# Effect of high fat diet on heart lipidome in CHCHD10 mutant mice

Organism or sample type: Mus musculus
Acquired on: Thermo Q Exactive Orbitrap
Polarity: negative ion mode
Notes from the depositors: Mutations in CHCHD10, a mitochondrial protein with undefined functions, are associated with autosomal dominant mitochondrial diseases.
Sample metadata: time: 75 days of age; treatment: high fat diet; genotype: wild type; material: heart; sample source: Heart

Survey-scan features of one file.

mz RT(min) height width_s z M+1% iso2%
567.324 6.61 1.7e5 7 1 48 40
1085.665 6.61 1.5e5 7 1 53 -
1107.647 6.61 1.3e5 7 1 71 -
698.238 6.61 1.3e5 8 - - -
576.307 6.61 9.6e4 9 - - -
660.312 6.61 9.3e4 7 - - -
758.423 6.61 9.2e4 7 - - -
751.269 6.61 8.9e4 8 - - -
1025.616 6.61 8.5e4 8 - - -
626.225 6.61 7.7e4 10 - - -
942.104 6.61 6.8e4 6 - - -
645.335 6.63 4.1e5 9 1 31 -
684.299 6.63 3.0e5 9 1 40 9
1199.649 6.63 2.4e5 6 1 60 29
695.428 6.63 2.2e5 7 1 37 -
729.278 6.63 1.7e5 8 1 35 -
657.280 6.63 1.1e5 8 - - -
580.361 6.63 9.5e4 9 - - -
514.307 6.63 8.6e4 8 - - -
1168.589 6.63 7.8e4 6 - - -
248.922 6.63 7.5e4 6 - - -
1094.653 6.63 7.4e4 6 1 80 -
694.244 6.63 7.3e4 7 - - -
437.246 6.63 6.1e4 5 - - -
735.296 6.65 2.9e5 8 1 39 -
719.280 6.65 1.5e5 8 1 29 -
511.304 6.65 1.3e5 7 1 35 -
1221.629 6.65 1.2e5 6 1 43 -
699.245 6.65 9.9e4 11 - - -
803.283 6.65 9.5e4 7 - - -
701.246 6.65 5.4e4 8 - - -
557.363 6.67 1.7e5 8 1 38 -
752.286 6.67 6.7e4 11 - - -
797.266 6.67 6.4e4 8 1 27 -
595.320 6.69 3.8e5 9 1 27 -
681.297 6.69 2.7e5 9 1 51 -
671.268 6.69 2.0e5 8 1 32 32
459.294 6.71 1.9e5 20 1 35 -
526.352 6.75 6.9e5 10 1 26 6
550.352 6.75 5.0e5 8 1 31 -
521.283 6.75 1.9e5 10 1 34 44
475.246 6.75 8.7e4 8 1 23 -
537.320 6.75 6.3e4 7 - - -
543.341 6.75 5.5e4 10 - - -
504.310 6.77 6.2e5 10 1 29 -
548.302 6.77 6.0e5 10 1 33 3
485.307 6.77 8.5e4 7 - - -
854.593 6.77 8.1e4 8 - - -
531.311 6.77 7.6e4 10 - - -
307.264 6.77 5.9e4 11 - - -
689.323 6.79 1.4e5 10 1 51 19
571.337 6.79 8.2e4 7 1 30 -
572.297 6.79 7.2e4 10 1 24 -
593.341 6.83 2.3e5 8 - - -
603.369 6.83 7.4e4 8 1 32 -
620.359 6.85 6.2e5 10 1 31 7
671.356 6.85 6.8e4 10 1 37 -
521.262 6.89 6.0e5 8 1 26 5
552.368 6.89 3.5e5 8 1 31 5
534.261 6.89 2.4e5 7 1 21 -
556.243 6.89 1.9e5 10 1 25 -
520.245 6.89 1.7e5 8 - - -
494.242 6.89 1.6e5 8 1 20 34
640.247 6.89 1.4e5 10 1 20 -
588.233 6.89 1.1e5 8 - - -
580.362 6.89 8.3e4 11 - - -
537.235 6.89 8.0e4 10 - - -
572.259 6.91 4.1e5 8 1 30 -
873.575 6.91 3.2e5 7 1 49 15
579.292 6.91 2.3e5 10 1 26 8
895.557 6.91 2.3e5 7 1 48 14
566.242 6.91 1.9e5 8 1 24 -
634.229 6.91 1.4e5 8 1 21 -
589.250 6.91 1.1e5 11 1 26 -
577.212 6.91 8.7e4 7 1 38 -
581.205 6.91 8.3e4 8 1 32 -
948.595 6.91 7.4e4 6 1 53 -
963.544 6.91 7.2e4 6 1 39 -
970.578 6.91 6.9e4 6 - - -
562.230 6.91 6.5e4 8 1 27 -
624.230 6.91 6.1e4 10 - - -
536.208 6.91 5.9e4 7 1 35 61
647.280 6.91 5.7e4 10 1 43 -
656.221 6.91 5.6e4 10 - - -
249.978 6.93 1.2e5 16 - - -
596.283 6.93 8.7e4 10 1 35 21
235.926 6.93 8.1e4 18 - - -
283.264 6.99 1.6e5 10 1 19 -
472.365 6.99 1.0e5 10 1 31 -
647.351 7.01 4.2e5 10 1 35 8
549.295 7.01 8.5e4 8 1 31 -
625.314 7.01 8.4e4 11 - - -
511.321 7.01 7.8e4 6 1 30 -
547.299 7.03 2.2e5 8 - - -
534.282 7.03 9.8e4 8 1 26 -
646.375 7.05 1.5e5 8 1 30 -
582.259 7.05 1.2e5 10 1 23 -
592.258 7.05 1.0e5 8 1 32 -
546.261 7.05 1.0e5 10 - - -
666.262 7.05 7.8e4 10 1 28 -
547.278 7.07 3.1e5 10 1 29 -
498.381 7.07 3.0e5 8 1 32 8
598.275 7.07 2.5e5 10 1 29 6
560.277 7.07 1.4e5 8 1 19 -
566.368 7.07 1.2e5 8 1 33 -
925.607 7.07 1.1e5 7 1 47 -
520.259 7.07 8.4e4 10 - - -
438.301 7.07 8.1e4 8 1 26 -
615.266 7.07 7.5e4 10 1 29 -
947.588 7.07 7.0e4 7 - - -
614.248 7.07 6.2e4 8 - - -
660.246 7.07 6.0e4 10 1 31 -
309.280 7.09 3.9e5 8 1 22 -
492.310 7.13 7.3e4 11 1 31 -
271.228 7.15 6.2e5 9 1 16 -
508.342 7.15 7.2e4 9 1 31 -
339.215 7.15 7.1e4 9 1 18 -
636.351 7.17 2.9e5 9 1 34 6
585.353 7.17 1.8e5 9 1 26 7
704.338 7.17 9.9e4 9 1 32 -
620.333 7.17 5.7e4 9 - - -
558.334 7.19 6.3e4 11 1 32 34
601.337 7.19 5.8e4 9 - - -
550.318 7.21 6.5e5 9 1 30 6
523.299 7.21 2.1e5 9 - - -
487.322 7.21 9.3e4 9 1 30 -
464.317 7.21 8.6e4 7 1 27 -
533.327 7.21 7.7e4 9 1 33 -
525.295 7.21 7.6e4 9 - - -
594.379 7.25 2.5e5 9 1 32 8
437.268 7.25 5.8e4 15 1 23 -
327.291 7.29 7.5e4 11 1 24 -
516.391 7.29 7.0e4 11 - - -
626.349 7.31 1.9e5 10 1 36 8
335.296 7.31 6.2e4 10 1 27 -
524.396 7.31 5.5e4 9 1 31 -
488.315 7.33 5.4e4 10 1 37 -
576.333 7.39 4.8e5 7 1 30 -
642.362 7.39 1.0e5 8 - - -
382.221 7.41 1.9e5 5 - - -
788.299 7.41 8.8e4 20 - - -
736.277 7.41 8.8e4 15 - - -
609.359 7.41 7.8e4 7 - - -
551.310 7.41 6.5e4 7 - - -
773.328 7.41 6.1e4 6 - - -
653.341 7.43 4.6e5 17 - - -
365.231 7.43 2.5e5 7 1 14 -
627.328 7.43 2.5e5 9 - - -
549.313 7.43 2.0e5 9 - - -
820.608 7.43 1.8e5 8 1 53 -
709.441 7.43 1.3e5 14 - - -
1243.673 7.43 1.3e5 12 - - -
367.264 7.43 8.3e4 10 - - -
714.292 7.45 3.0e5 13 1 59 90
513.337 7.45 2.7e5 7 1 35 -
1221.682 7.45 2.6e5 9 1 52 -
561.334 7.45 2.3e5 10 - - -
568.721 7.45 2.1e5 10 1 23 -
1244.686 7.45 1.7e5 12 1 49 -
755.297 7.45 1.7e5 12 1 63 -
781.272 7.45 1.5e5 14 1 64 -
1289.668 7.45 1.2e5 13 - - -
1233.656 7.45 1.1e5 5 - - -
727.337 7.45 1.0e5 12 - - -
1162.721 7.45 9.6e4 10 - - -
608.356 7.45 9.2e4 7 - - -
652.323 7.47 5.8e5 13 - - -
612.352 7.47 5.6e5 9 1 32 -
1227.701 7.47 4.6e5 12 1 67 31
1143.696 7.47 4.3e5 9 1 49 26
1081.697 7.47 4.2e5 9 1 73 45
1176.699 7.47 3.9e5 12 1 69 -
1003.673 7.47 3.6e5 9 1 57 -
713.284 7.47 3.6e5 13 - - -
720.311 7.47 2.6e5 17 - - -
283.264 7.47 2.4e5 8 - - -
1175.686 7.47 2.3e5 10 - - -
682.343 7.47 2.1e5 12 1 45 -
1190.643 7.47 1.5e5 8 1 103 -
1266.983 7.47 1.0e5 14 - - -
221.154 7.47 8.9e4 9 - - -
539.337 7.47 8.8e4 8 - - -
698.320 7.49 5.7e5 13 1 46 -
688.321 7.49 2.7e5 17 - - -
612.388 7.49 1.8e5 12 1 53 -
568.014 7.49 1.8e5 7 - - -
718.289 7.49 1.4e5 13 - - -
1211.685 7.49 1.0e5 12 - - -
668.287 7.49 1.0e5 12 - - -
1206.706 7.49 9.5e4 7 - - -
509.288 7.49 9.1e4 7 - - -
710.444 7.49 5.5e4 12 - - -
638.354 7.51 3.7e5 14 1 21 -
293.176 7.51 3.1e5 15 1 17 -
271.228 7.51 2.1e5 9 - - -
667.375 7.51 1.8e5 8 - - -
1149.684 7.51 1.5e5 12 1 73 -
568.434 7.51 1.1e5 10 - - -
655.397 7.51 7.1e4 14 - - -
766.308 7.53 2.1e5 17 1 38 -
654.345 7.53 1.5e5 19 - - -
1295.686 7.53 1.1e5 13 - - -
693.392 7.53 1.0e5 7 - - -
236.105 7.53 8.5e4 8 - - -
1290.671 7.53 7.8e4 7 - - -
669.315 7.53 7.7e4 17 - - -
611.368 7.53 7.5e4 14 - - -
567.994 7.53 6.3e4 7 - - -
621.336 7.55 6.8e5 14 1 28 -
594.378 7.55 6.3e5 9 1 36 8
656.377 7.55 1.0e5 14 - - -
669.409 7.55 7.0e4 12 - - -
1217.671 7.55 6.1e4 6 - - -
626.320 7.57 3.2e5 16 - - -
506.325 7.57 2.1e5 8 1 31 -
721.328 7.57 1.8e5 12 1 30 -
694.307 7.57 1.3e5 9 - - -
782.278 7.57 9.2e4 5 - - -
709.290 7.57 8.1e4 8 - - -
834.531 7.57 6.1e4 16 - - -
626.347 7.57 6.1e4 7 - - -
1212.687 7.57 5.8e4 3 - - -
309.171 7.57 5.4e4 6 - - -
772.324 7.59 2.2e5 11 1 28 -
834.295 7.59 9.7e4 20 1 46 -
840.312 7.59 8.6e4 8 - - -
557.108 7.61 7.2e5 9 1 38 16
789.314 7.61 7.7e4 11 - - -
670.330 7.61 6.1e4 7 - - -
643.312 7.61 5.8e4 8 - - -
662.365 7.61 5.5e4 8 - - -
603.114 7.63 2.1e5 8 1 40 24
513.064 7.63 1.5e5 9 - - -
593.085 7.63 1.1e5 7 1 34 45
715.338 7.63 9.6e4 8 1 39 -
705.310 7.63 7.5e4 11 1 52 -
671.101 7.63 7.0e4 7 - - -
620.104 7.65 4.1e5 8 1 37 17
450.299 7.65 3.0e5 11 1 27 -
575.329 7.70 1.2e5 7 - - -
564.332 7.70 7.4e4 22 1 39 -
323.259 7.72 4.4e5 8 1 27 -
602.348 7.72 4.3e5 9 1 30 -
633.276 7.72 2.2e5 6 1 31 -
1071.661 7.72 2.0e5 7 1 54 -
618.290 7.72 7.2e4 8 - - -
689.225 7.72 5.8e4 15 - - -
248.922 7.72 5.5e4 15 - - -
1484.991 7.74 1.5e5 7 - - -
605.175 7.74 1.3e5 12 1 54 -
1506.968 7.74 1.0e5 9 1 55 -
648.223 7.74 9.7e4 9 - - -
1088.649 7.74 9.4e4 8 - - -
984.152 7.74 8.5e4 8 - - -
650.224 7.74 7.1e4 5 - - -
605.325 7.74 6.2e4 10 - - -
284.267 7.74 6.1e4 8 - - -
610.267 7.76 6.7e5 13 - - -
564.269 7.76 5.9e5 13 - - -
1051.596 7.76 5.4e5 13 1 54 18
580.234 7.76 4.0e5 12 1 38 32
1014.538 7.76 2.9e5 10 - - -
1081.586 7.76 2.4e5 13 1 57 -
1502.875 7.76 1.1e5 8 - - -
1062.567 7.76 1.0e5 8 - - -
693.220 7.76 9.4e4 13 - - -
1061.554 7.76 8.5e4 7 - - -
1128.667 7.76 5.7e4 12 - - -
999.582 7.78 5.1e5 9 1 50 -
566.291 7.78 4.9e5 14 - - -
1486.907 7.78 3.7e5 9 1 95 40
231.932 7.78 2.6e5 29 - - -
1480.894 7.78 2.0e5 8 1 95 24
1059.603 7.78 2.0e5 6 - - -
628.240 7.78 2.0e5 13 - - -
1119.584 7.78 1.7e5 13 1 57 -
1103.565 7.78 1.6e5 14 - - -
1005.591 7.78 1.3e5 8 - - -
1495.857 7.78 1.2e5 7 1 101 104
1562.898 7.78 9.0e4 8 - - -
1554.895 7.78 8.8e4 6 - - -
592.324 7.78 7.1e4 8 - - -
621.238 7.80 6.0e5 9 1 41 17
283.263 7.80 4.1e5 9 - - -
1045.579 7.80 3.0e5 9 1 50 -
543.305 7.80 2.2e5 8 - - -
672.336 7.80 2.1e5 8 1 51 -
1067.570 7.80 1.6e5 13 - - -
594.290 7.80 1.1e5 13 1 30 -
1064.553 7.80 1.1e5 5 - - -
1051.524 7.80 1.0e5 6 - - -
1063.556 7.80 9.2e4 8 - - -
1485.991 7.80 8.9e4 9 1 67 -
625.230 7.82 2.9e5 13 1 42 -
667.396 7.82 2.3e5 8 - - -
1015.542 7.82 1.6e5 10 - - -
570.279 7.82 1.4e5 9 - - -
822.426 7.82 1.3e5 7 - - -
827.373 7.82 1.1e5 8 - - -
792.485 7.82 1.0e5 8 - - -
1050.515 7.82 9.0e4 8 - - -
1136.567 7.82 8.6e4 13 - - -
694.225 7.82 8.2e4 9 - - -
630.237 7.82 5.8e4 13 - - -
566.271 7.82 5.7e4 12 - - -
678.255 7.84 2.6e5 16 1 32 -
611.271 7.84 1.9e5 13 - - -
1113.567 7.84 1.8e5 9 1 64 -
544.280 7.84 1.4e5 12 - - -
1060.605 7.84 1.1e5 8 - - -
1041.567 7.84 9.8e4 10 - - -
1082.527 7.84 9.1e4 9 - - -
1001.586 7.84 8.7e4 10 - - -
559.379 7.84 7.1e4 7 - - -
1563.906 7.84 6.2e4 7 - - -
1068.584 7.86 2.8e5 14 1 57 -
579.291 7.86 2.7e5 13 - - -
581.261 7.86 2.0e5 16 - - -
987.642 7.86 1.2e5 5 1 76 -
673.366 7.86 1.2e5 9 1 40 -
746.243 7.86 7.5e4 16 - - -
828.357 7.86 7.4e4 13 - - -
1104.568 7.86 6.9e4 14 - - -
634.882 7.86 6.0e4 16 - - -
629.242 7.86 5.6e4 12 - - -
538.268 7.88 3.8e5 16 1 27 43
600.269 7.88 3.8e5 18 1 29 -
617.288 7.88 3.3e5 16 - - -
684.272 7.88 2.8e5 18 1 33 -
632.258 7.88 2.5e5 15 - - -
633.277 7.88 1.9e5 11 1 31 -
421.272 7.88 1.5e5 9 1 31 -
606.256 7.88 1.2e5 12 1 30 51
567.293 7.88 1.2e5 14 - - -
700.246 7.88 9.9e4 12 - - -
639.284 7.88 6.9e4 6 - - -
650.950 7.88 6.7e4 16 - - -
650.265 7.88 5.4e4 16 - - -
514.166 7.90 2.7e5 9 1 31 -
668.256 7.90 1.3e5 9 1 22 -
627.258 7.90 7.4e4 16 - - -
473.307 7.90 7.3e4 8 - - -
649.250 7.90 6.0e4 8 - - -
736.244 7.90 5.8e4 8 - - -
701.263 7.92 9.3e4 10 - - -
752.260 7.92 8.5e4 19 - - -
574.313 7.92 7.6e4 6 - - -
457.191 7.94 7.7e4 8 - - -
446.133 7.94 7.1e4 7 - - -
463.209 7.94 5.4e4 6 - - -
475.163 7.96 8.3e4 8 1 26 35
412.211 7.96 6.0e4 7 - - -
620.334 7.96 5.5e4 14 - - -
582.378 7.96 5.5e4 10 1 34 -
622.375 8.00 1.1e5 12 1 42 -
494.326 8.04 1.5e5 10 1 29 -
552.368 8.06 3.3e5 10 1 28 5
623.351 8.06 2.2e5 11 1 32 7
717.355 8.08 1.6e5 12 1 39 12
734.346 8.08 6.5e4 11 1 40 14
628.365 8.08 5.9e4 10 1 45 -
661.367 8.12 6.9e4 10 1 30 -
648.391 8.14 2.3e5 9 1 38 -
621.373 8.14 9.1e4 9 - - -
576.333 8.23 6.2e5 17 1 30 -
549.317 8.23 1.9e5 10 1 35 45
559.343 8.23 1.0e5 10 1 36 -
513.338 8.23 9.0e4 10 1 32 -
582.378 8.29 3.8e5 11 1 32 7
500.209 8.29 6.9e4 10 1 26 -
554.384 8.33 1.3e5 10 1 30 -
277.123 8.35 8.1e4 11 - - -
585.358 8.37 5.4e5 10 1 35 6
946.350 8.37 4.4e5 10 1 61 21
675.382 8.37 4.2e5 11 1 41 10
539.353 8.37 3.9e5 8 1 35 4
577.326 8.37 3.7e5 8 1 34 -
451.164 8.37 2.5e5 11 1 24 38
929.361 8.37 2.0e5 8 1 52 21
433.191 8.37 1.8e5 8 1 24 -
709.399 8.37 1.7e5 8 1 47 35
449.163 8.37 1.0e5 10 1 32 -
422.133 8.37 1.0e5 8 1 33 37
919.332 8.37 9.9e4 8 1 62 46
558.154 8.37 9.9e4 12 1 44 -
388.211 8.37 9.3e4 10 1 24 -
752.397 8.37 8.7e4 8 1 60 -
464.075 8.37 8.2e4 7 1 25 101
417.214 8.37 7.8e4 11 1 36 -
473.283 8.37 7.4e4 17 - - -
481.113 8.37 6.7e4 10 1 20 40
501.179 8.37 6.7e4 8 1 30 -
569.166 8.37 6.1e4 8 - - -
439.209 8.37 6.1e4 11 - - -
707.398 8.37 5.6e4 8 - - -
743.370 8.37 5.4e4 10 1 38 -
490.167 8.39 3.2e5 11 1 31 10
494.161 8.39 1.7e5 10 1 34 -
508.213 8.39 1.1e5 10 1 30 -
403.158 8.39 1.0e5 8 1 30 -
